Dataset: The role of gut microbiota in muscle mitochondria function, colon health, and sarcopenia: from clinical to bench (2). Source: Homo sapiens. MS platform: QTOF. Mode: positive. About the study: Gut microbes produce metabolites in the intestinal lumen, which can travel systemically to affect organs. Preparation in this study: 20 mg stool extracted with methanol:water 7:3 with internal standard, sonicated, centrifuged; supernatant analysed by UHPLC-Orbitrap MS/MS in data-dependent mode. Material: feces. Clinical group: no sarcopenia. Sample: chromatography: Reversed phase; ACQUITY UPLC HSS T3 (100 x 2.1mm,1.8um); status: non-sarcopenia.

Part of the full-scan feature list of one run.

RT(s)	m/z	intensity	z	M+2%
414	319.191	1.9e3	-	-
415	296.258	1.2e3	-	-
419	303.232	6.1e3	1	-
419	361.235	3.9e3	1	-
419	251.201	1.2e3	-	-
421	286.274	2.0e3	1	-
424	491.372	1.2e3	-	-
426	287.237	3.0e3	1	-
427	303.232	3.8e4	1	-
427	361.235	1.6e4	1	-
427	321.243	9.3e3	1	-
427	285.221	1.6e3	-	-
429	289.253	1.0e4	1	-
429	347.256	2.2e3	1	-
429	307.263	2.2e3	1	-
430	310.274	2.8e3	1	-
430	591.317	5.5e3	1	13
431	319.227	3.1e3	1	-
431	301.216	2.3e3	1	-
434	302.306	2.5e4	1	-
434	237.222	3.3e3	1	-
434	391.284	2.6e3	1	-
434	413.266	2.3e3	1	-
436	346.332	5.1e3	1	-
439	361.235	6.2e4	1	2
439	321.243	4.0e4	1	1
439	303.232	2.6e4	1	2
439	121.101	2.9e3	-	-
439	251.164	2.6e3	1	-
439	205.195	2.6e3	1	-
439	191.180	2.3e3	-	-
439	377.208	2.0e3	1	-
440	288.290	1.4e3	-	-
440	189.163	1.1e3	-	-
441	289.253	3.7e4	1	1
441	307.264	2.6e4	1	2
441	347.256	1.2e4	1	-
441	415.211	3.6e3	1	-
441	271.242	2.1e3	1	-
443	515.233	1.2e3	-	-
